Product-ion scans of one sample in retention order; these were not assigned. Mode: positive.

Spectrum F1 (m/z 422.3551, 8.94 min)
mz_array = [422.350, 420.267, 410.298, 400.297, 313.259, 311.233, 257.226, 183.041, 177.167, 161.132, 155.015, 135.114, 133.099, 123.111, 119.087, 109.099, 98.982, 95.084];
intensity_array = [77, 44, 51, 47, 52, 44, 48, 100, 62, 70, 43, 42, 64, 62, 67, 65, 42, 51];

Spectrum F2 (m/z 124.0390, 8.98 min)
mz_array = [124.038, 80.046];
intensity_array = [100, 4];

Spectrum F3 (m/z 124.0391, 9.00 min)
mz_array = [124.088, 124.040, 123.098, 123.054];
intensity_array = [63, 100, 7, 30];

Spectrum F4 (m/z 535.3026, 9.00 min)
mz_array = [535.302, 533.429, 533.353, 533.301, 532.392, 532.316, 517.314, 443.254, 367.325, 341.309, 269.044, 240.103, 195.004, 184.074, 176.993, 114.091, 104.109, 86.093];
intensity_array = [100, 4, 7, 4, 5, 8, 3, 8, 5, 17, 5, 3, 20, 11, 9, 3, 5, 3];

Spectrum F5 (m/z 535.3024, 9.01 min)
mz_array = [535.302, 533.472, 533.430, 533.351, 533.286, 532.359, 532.300, 517.291, 443.243, 381.296, 355.251, 341.311, 313.279, 195.003, 184.073, 176.993, 175.146, 125.001];
intensity_array = [100, 4, 4, 5, 5, 8, 4, 7, 7, 4, 5, 17, 4, 25, 8, 14, 4, 4];

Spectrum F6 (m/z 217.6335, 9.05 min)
mz_array = [206.125, 197.120, 196.769, 196.137, 185.133, 184.112, 167.026, 149.012, 135.118, 133.003, 131.000, 124.118, 121.102, 99.085, 97.103, 95.085, 91.053, 81.065];
intensity_array = [100, 84, 8, 8, 7, 9, 8, 65, 12, 14, 92, 8, 8, 9, 7, 41, 7, 22];

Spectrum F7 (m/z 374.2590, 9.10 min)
mz_array = [374.258, 372.325, 372.256, 355.254, 343.243, 338.214, 337.206, 319.197, 243.144, 227.095, 197.115, 163.113, 137.063, 133.101, 131.003, 121.033, 81.068, 79.050];
intensity_array = [100, 7, 7, 8, 6, 14, 25, 15, 9, 8, 6, 10, 8, 7, 20, 6, 7, 7];

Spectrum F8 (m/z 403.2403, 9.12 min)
mz_array = [403.240, 401.268, 388.217, 387.206, 373.191, 360.182, 348.185, 347.185, 346.173, 345.174, 333.166, 332.155, 266.157, 228.140, 202.123, 198.092, 188.107, 174.092];
intensity_array = [100, 37, 6, 3, 11, 3, 3, 4, 3, 3, 3, 3, 3, 16, 10, 4, 17, 4];

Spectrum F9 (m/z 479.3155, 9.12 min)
mz_array = [479.313, 477.348, 476.245, 459.341, 439.339, 396.255, 393.230, 353.134, 336.217, 309.336, 308.332, 283.175, 263.279, 248.145, 155.011, 137.059, 124.018, 98.105];
intensity_array = [100, 3, 3, 3, 3, 3, 3, 2, 2, 3, 15, 6, 3, 3, 5, 3, 2, 2];

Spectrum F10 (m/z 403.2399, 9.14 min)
mz_array = [403.242, 401.269, 388.217, 373.192, 347.175, 346.169, 345.164, 331.144, 228.141, 216.139, 213.118, 202.124, 189.110, 188.107, 176.109, 174.090, 173.085, 137.046];
intensity_array = [100, 40, 8, 17, 5, 4, 5, 4, 15, 4, 4, 6, 6, 24, 8, 8, 4, 4];

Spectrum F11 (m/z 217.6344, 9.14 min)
mz_array = [207.126, 206.127, 199.119, 198.128, 197.121, 192.118, 176.962, 167.024, 149.013, 136.083, 132.006, 131.001, 125.098, 109.105, 93.065, 93.043, 81.068, 79.053];
intensity_array = [5, 63, 5, 5, 100, 5, 5, 15, 48, 5, 5, 61, 6, 8, 5, 7, 15, 8];

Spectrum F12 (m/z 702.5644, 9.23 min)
mz_array = [378.273, 377.269, 349.292, 348.288, 347.257];
intensity_array = [13, 50, 21, 100, 5];

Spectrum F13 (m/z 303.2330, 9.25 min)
mz_array = [303.235, 291.147, 257.195, 247.171, 233.151, 223.073, 221.161, 220.216, 207.133, 189.160, 175.149, 147.117, 141.065, 135.111, 131.083, 121.099, 113.062, 109.099];
intensity_array = [100, 8, 7, 7, 9, 7, 9, 6, 7, 7, 10, 8, 6, 9, 10, 12, 6, 11];

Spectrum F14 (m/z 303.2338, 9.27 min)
mz_array = [303.234, 301.216, 300.189, 256.235, 255.237, 232.149, 225.161, 219.212, 207.138, 193.125, 173.132, 145.100, 135.117, 121.099, 119.086, 107.083, 92.060, 81.067];
intensity_array = [100, 10, 13, 8, 12, 10, 9, 13, 9, 10, 14, 12, 10, 10, 10, 9, 9, 13];

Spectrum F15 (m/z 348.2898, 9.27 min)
mz_array = [348.287, 346.342, 346.267, 338.214, 332.259, 313.224, 266.196, 265.183, 215.151, 205.168, 193.128, 167.102, 159.038, 151.078, 137.129, 135.117, 128.066, 95.087];
intensity_array = [100, 4, 3, 2, 2, 2, 2, 2, 2, 2, 2, 2, 2, 2, 3, 2, 3, 3];

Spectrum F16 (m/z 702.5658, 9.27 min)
mz_array = [378.271, 377.267, 349.290, 348.290, 347.259, 347.197, 229.156];
intensity_array = [13, 62, 20, 100, 7, 4, 8];

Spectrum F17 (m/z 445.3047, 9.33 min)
mz_array = [445.305, 443.339, 431.286, 413.237, 401.215, 285.234, 247.241, 221.116, 215.150, 183.038, 182.081, 177.158, 177.051, 174.102, 165.055, 151.074, 136.078, 83.084];
intensity_array = [100, 29, 3, 3, 3, 3, 3, 3, 3, 6, 3, 2, 4, 2, 8, 3, 4, 4];

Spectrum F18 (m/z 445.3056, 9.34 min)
mz_array = [445.303, 443.392, 443.337, 443.280, 443.221, 442.389, 427.218, 426.378, 409.344, 386.203, 312.713, 217.130, 188.157, 180.122, 162.022, 155.014, 151.072, 149.133];
intensity_array = [100, 10, 39, 8, 8, 8, 6, 7, 7, 7, 7, 8, 6, 6, 6, 8, 11, 8];

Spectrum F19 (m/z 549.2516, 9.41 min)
mz_array = [549.249, 547.335, 522.257, 521.254, 506.235, 493.240, 475.206, 461.198, 449.232, 447.223, 434.206, 433.210, 421.238, 420.234, 419.181, 184.075, 131.070, 104.110];
intensity_array = [100, 2, 6, 10, 3, 3, 2, 4, 6, 3, 3, 4, 7, 4, 2, 9, 2, 3];

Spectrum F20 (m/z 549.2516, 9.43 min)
mz_array = [549.250, 533.319, 522.247, 521.260, 494.273, 461.198, 447.207, 434.214, 433.204, 421.233, 420.225, 420.186, 419.183, 406.219, 405.207, 184.074, 131.070, 104.106];
intensity_array = [100, 3, 4, 16, 3, 4, 3, 3, 6, 4, 6, 3, 3, 3, 5, 12, 17, 8];

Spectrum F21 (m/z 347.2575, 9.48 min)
mz_array = [347.255, 345.244, 344.218, 331.213, 328.149, 310.285, 304.758, 293.282, 282.809, 277.275, 183.073, 157.119, 154.077, 141.123, 135.119, 126.088, 117.057, 89.050];
intensity_array = [100, 5, 3, 3, 6, 5, 4, 3, 4, 3, 2, 3, 3, 2, 4, 3, 2, 3];

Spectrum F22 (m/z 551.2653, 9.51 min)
mz_array = [551.265, 549.389, 549.255, 533.321, 523.267, 521.250, 495.269, 463.225, 435.218, 433.193, 423.259, 422.244, 421.234, 393.215, 267.064, 184.072, 156.139, 131.070];
intensity_array = [100, 7, 42, 12, 23, 7, 8, 5, 9, 5, 6, 6, 7, 6, 17, 12, 5, 65];

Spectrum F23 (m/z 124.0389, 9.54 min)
mz_array = [124.039, 80.051];
intensity_array = [100, 5];

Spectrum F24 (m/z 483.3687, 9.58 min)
mz_array = [483.367, 481.366, 481.315, 480.351, 469.336, 468.435, 466.394, 363.222, 347.242, 262.163, 262.108, 202.111, 183.045, 155.010, 140.068, 134.035, 117.973, 115.038];
intensity_array = [100, 20, 4, 1, 1, 1, 1, 1, 1, 1, 1, 1, 2, 2, 1, 1, 1, 4];

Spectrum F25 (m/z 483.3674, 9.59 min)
mz_array = [483.366, 481.422, 481.364, 481.232, 480.367, 480.327, 465.260, 335.167, 313.273, 312.235, 299.256, 204.099, 191.103, 183.046, 115.036, 114.091, 112.031, 97.099];
intensity_array = [100, 1, 20, 2, 2, 2, 2, 1, 2, 1, 1, 1, 1, 2, 3, 1, 1, 1];

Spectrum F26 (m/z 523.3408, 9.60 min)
mz_array = [523.339, 521.315, 520.337, 449.298, 383.367, 355.323, 281.083, 247.058, 229.047, 204.104, 177.168, 173.020, 170.158, 155.011, 142.028, 109.101, 98.982, 97.102];
intensity_array = [73, 6, 7, 12, 10, 7, 5, 12, 36, 6, 7, 19, 6, 100, 23, 7, 19, 7];

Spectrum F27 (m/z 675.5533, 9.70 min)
mz_array = [350.276, 349.272];
intensity_array = [16, 100];

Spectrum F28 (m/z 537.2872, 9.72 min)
mz_array = [537.287, 522.261, 521.325, 521.256, 510.303, 509.294, 449.238, 437.274, 435.253, 422.241, 421.240, 407.220, 281.081, 184.076, 166.063, 155.012, 145.086, 104.106];
intensity_array = [100, 6, 3, 4, 3, 18, 4, 4, 5, 5, 10, 4, 4, 9, 4, 3, 20, 22];

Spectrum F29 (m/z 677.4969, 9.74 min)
mz_array = [677.496, 675.471, 674.525, 674.457, 657.391, 379.283, 364.257, 363.254, 353.271, 350.281, 349.272, 348.385, 337.239, 325.272, 321.189, 319.230, 280.188, 166.123];
intensity_array = [100, 4, 1, 1, 1, 1, 1, 6, 1, 3, 14, 1, 3, 1, 1, 1, 1, 1];

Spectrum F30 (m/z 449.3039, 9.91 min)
mz_array = [449.306, 447.320, 447.287, 379.300, 379.275, 305.281, 201.051, 199.042, 184.053, 183.042, 177.091, 155.010, 127.015, 123.120, 109.099, 98.983, 95.087, 90.976];
intensity_array = [69, 33, 21, 8, 8, 6, 27, 5, 11, 100, 5, 55, 8, 5, 7, 22, 7, 5];

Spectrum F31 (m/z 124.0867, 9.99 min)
mz_array = [124.088, 83.586];
intensity_array = [100, 9];

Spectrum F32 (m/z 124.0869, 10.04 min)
mz_array = [124.087, 115.961];
intensity_array = [100, 3];

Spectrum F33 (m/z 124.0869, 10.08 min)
mz_array = [124.087, 113.961];
intensity_array = [100, 7];

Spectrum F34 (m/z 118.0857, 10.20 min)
mz_array = [118.086, 101.069, 94.942];
intensity_array = [100, 9, 9];

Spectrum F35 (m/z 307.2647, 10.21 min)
mz_array = [307.265, 305.314, 266.151, 245.116, 223.166, 215.198, 179.149, 176.118, 170.912, 169.139, 159.111, 151.149, 139.115, 95.085, 94.081, 93.068, 91.053, 83.086];
intensity_array = [100, 11, 11, 16, 12, 12, 9, 12, 12, 11, 10, 11, 10, 26, 17, 9, 12, 10];

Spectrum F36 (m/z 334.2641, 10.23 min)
mz_array = [334.264, 332.293, 286.218, 284.704, 260.240, 240.954, 235.177, 214.150, 205.149, 204.138, 196.138, 195.134, 186.128, 179.139, 167.026, 149.105, 131.000, 129.116];
intensity_array = [100, 28, 18, 10, 10, 10, 9, 21, 9, 18, 20, 39, 44, 12, 11, 9, 12, 13];

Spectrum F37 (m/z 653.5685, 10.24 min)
mz_array = [637.306, 581.243, 393.091, 340.293, 339.288, 338.276, 337.273, 337.030, 335.773, 335.273];
intensity_array = [13, 11, 5, 23, 100, 12, 50, 5, 4, 6];

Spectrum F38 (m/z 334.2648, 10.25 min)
mz_array = [334.265, 332.288, 332.250, 327.152, 317.296, 286.224, 279.154, 213.140, 211.074, 205.150, 204.139, 196.140, 195.129, 195.110, 187.141, 186.125, 177.123, 85.100];
intensity_array = [85, 77, 23, 23, 17, 26, 17, 22, 18, 29, 100, 17, 30, 25, 24, 29, 17, 21];

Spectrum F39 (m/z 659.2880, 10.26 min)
mz_array = [659.290, 657.587, 657.514, 657.474, 657.416, 656.476, 639.304, 638.308, 583.245, 347.256, 345.774, 344.752, 343.766, 340.291, 339.288, 337.026, 335.276, 216.067];
intensity_array = [100, 1, 2, 2, 2, 1, 2, 2, 2, 6, 1, 3, 2, 7, 12, 1, 3, 1];

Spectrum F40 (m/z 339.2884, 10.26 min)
mz_array = [339.287, 337.271, 337.153, 321.305, 310.314, 300.064, 275.198, 261.223, 257.146, 242.091, 237.259, 235.204, 212.106, 163.127, 151.112, 137.131, 99.098, 81.067];
intensity_array = [100, 64, 3, 3, 6, 4, 4, 3, 3, 6, 3, 3, 4, 3, 3, 3, 3, 3];

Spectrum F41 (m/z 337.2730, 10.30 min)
mz_array = [337.274, 335.215, 309.324, 269.246, 245.028, 240.267, 227.196, 216.149, 210.102, 200.999, 185.154, 167.142, 140.986, 131.008, 122.104, 109.098, 83.082, 81.072];
intensity_array = [100, 3, 2, 2, 3, 2, 2, 3, 2, 2, 2, 2, 3, 2, 3, 3, 2, 3];

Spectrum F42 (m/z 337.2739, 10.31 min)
mz_array = [337.274, 331.215, 313.212, 304.709, 299.115, 298.305, 295.198, 292.309, 290.156, 251.019, 227.179, 198.226, 191.023, 155.077, 133.095, 128.152, 125.085, 97.100];
intensity_array = [100, 3, 6, 3, 3, 4, 2, 3, 2, 2, 3, 3, 3, 3, 4, 3, 3, 3];

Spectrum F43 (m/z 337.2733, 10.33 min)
mz_array = [337.274, 335.304, 335.278, 335.239, 322.329, 321.319, 317.296, 313.221, 303.302, 295.189, 294.237, 291.203, 277.090, 198.137, 185.157, 163.135, 95.088, 83.083];
intensity_array = [100, 2, 2, 1, 1, 2, 1, 2, 2, 1, 1, 1, 1, 1, 1, 1, 1, 1];

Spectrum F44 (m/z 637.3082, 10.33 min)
mz_array = [637.307, 635.489, 582.248, 581.247, 525.180, 393.090, 337.238, 337.027];
intensity_array = [28, 100, 6, 18, 4, 8, 11, 7];

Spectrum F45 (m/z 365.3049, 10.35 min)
mz_array = [365.306, 363.298, 363.182, 348.292, 337.265, 329.296, 327.662, 319.319, 306.039, 305.152, 207.076, 203.999, 199.026, 176.985, 169.992, 165.113, 137.057, 111.997];
intensity_array = [100, 10, 2, 2, 4, 3, 3, 3, 3, 2, 3, 3, 3, 2, 3, 2, 3, 3];

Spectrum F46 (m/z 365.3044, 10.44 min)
mz_array = [365.307, 363.289, 363.172, 348.314, 345.234, 324.309, 307.178, 296.337, 273.190, 265.075, 235.172, 228.188, 217.074, 187.124, 182.992, 181.155, 181.035, 153.022];
intensity_array = [100, 34, 8, 4, 7, 4, 4, 5, 7, 5, 9, 5, 4, 5, 7, 5, 4, 6];

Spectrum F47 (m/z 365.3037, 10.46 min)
mz_array = [365.307, 363.367, 363.288, 363.184, 354.804, 350.813, 347.300, 277.075, 268.062, 265.255, 265.187, 233.067, 186.985, 155.982, 147.080, 142.996, 123.113, 119.086];
intensity_array = [100, 4, 61, 8, 4, 4, 4, 3, 3, 3, 3, 3, 4, 3, 4, 4, 4, 4];

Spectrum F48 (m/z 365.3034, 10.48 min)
mz_array = [365.306, 363.287, 363.200, 363.182, 355.362, 348.331, 348.280, 347.323, 339.214, 335.820, 334.218, 321.223, 318.066, 300.267, 278.294, 237.157, 158.097, 133.099];
intensity_array = [100, 73, 5, 4, 5, 6, 3, 4, 4, 4, 4, 4, 3, 3, 3, 4, 3, 3];

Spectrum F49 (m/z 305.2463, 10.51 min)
mz_array = [305.247, 289.281, 229.041, 213.246, 191.148, 189.120, 133.046, 123.107, 109.103, 99.880, 81.064];
intensity_array = [100, 12, 3, 5, 4, 5, 4, 3, 2, 4, 3];

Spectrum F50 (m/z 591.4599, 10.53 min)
mz_array = [591.462, 589.444, 588.429, 420.227, 320.234, 319.227, 307.287, 299.259, 297.240, 296.240, 295.227, 280.238, 279.232, 261.227, 137.130, 119.087, 109.104, 106.063];
intensity_array = [100, 26, 4, 4, 12, 34, 4, 4, 11, 4, 32, 5, 11, 6, 4, 3, 3, 6];

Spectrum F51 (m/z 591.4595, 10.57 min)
mz_array = [591.461, 589.446, 588.432, 588.386, 572.503, 487.247, 367.314, 328.317, 321.243, 319.225, 310.304, 300.293, 296.226, 295.227, 290.246, 279.228, 184.077, 154.046];
intensity_array = [88, 100, 23, 8, 9, 9, 6, 7, 12, 41, 6, 10, 6, 22, 8, 13, 7, 8];

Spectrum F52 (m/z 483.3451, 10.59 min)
mz_array = [483.347, 481.364, 481.283, 481.200, 480.322, 463.379, 440.323, 437.250, 395.092, 355.226, 322.255, 313.275, 311.150, 205.167, 203.072, 124.077, 85.026, 83.087];
intensity_array = [100, 42, 2, 3, 4, 2, 2, 2, 3, 2, 3, 2, 2, 3, 2, 2, 3, 2];

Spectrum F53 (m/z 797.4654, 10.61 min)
mz_array = [797.467, 795.597, 795.510, 794.608, 794.550, 794.508, 793.515, 695.388, 511.292, 451.234, 409.210, 381.304, 313.133, 309.170, 283.066, 225.115, 185.079, 184.075];
intensity_array = [100, 9, 5, 9, 6, 5, 4, 7, 4, 4, 4, 6, 3, 12, 4, 5, 5, 20];

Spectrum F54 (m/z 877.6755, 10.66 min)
mz_array = [877.674, 875.930, 875.672, 875.508, 873.178, 680.305, 656.314, 608.461, 607.458, 564.434, 563.427, 557.276, 339.254, 338.240, 337.237, 293.209, 235.172, 218.201];
intensity_array = [100, 1, 3, 2, 1, 1, 1, 6, 12, 6, 10, 1, 1, 4, 17, 3, 2, 1];

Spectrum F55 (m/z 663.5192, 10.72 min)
mz_array = [663.517, 661.502, 660.536, 660.487, 365.267, 347.255, 337.237];
intensity_array = [100, 90, 5, 5, 8, 4, 13];

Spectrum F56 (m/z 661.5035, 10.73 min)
mz_array = [661.502, 659.642, 659.482, 659.423, 658.473, 483.301, 451.255, 365.263, 347.256, 338.239, 337.238, 325.209, 301.094, 285.010, 279.222, 227.107, 217.159, 161.131];
intensity_array = [100, 2, 8, 5, 6, 2, 2, 7, 2, 3, 11, 2, 2, 1, 2, 2, 1, 2];

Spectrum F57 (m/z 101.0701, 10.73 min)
mz_array = [101.070, 98.005, 83.082];
intensity_array = [100, 13, 8];

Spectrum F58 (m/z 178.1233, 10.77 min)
mz_array = [178.121, 119.048, 91.056];
intensity_array = [100, 26, 7];

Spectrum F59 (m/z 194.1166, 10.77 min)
mz_array = [194.118, 184.993, 151.075, 149.959, 135.042, 117.035, 84.052];
intensity_array = [100, 10, 11, 7, 38, 5, 7];

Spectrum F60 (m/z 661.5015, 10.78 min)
mz_array = [661.503, 659.481, 658.548, 658.456, 658.401, 646.347, 641.491, 520.473, 464.808, 418.343, 412.255, 365.270, 361.157, 353.240, 347.255, 338.236, 337.239, 145.089];
intensity_array = [100, 8, 1, 5, 1, 1, 2, 2, 1, 1, 1, 4, 1, 1, 5, 8, 25, 1];

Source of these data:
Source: Mus musculus
Instrument: maXis
Preparation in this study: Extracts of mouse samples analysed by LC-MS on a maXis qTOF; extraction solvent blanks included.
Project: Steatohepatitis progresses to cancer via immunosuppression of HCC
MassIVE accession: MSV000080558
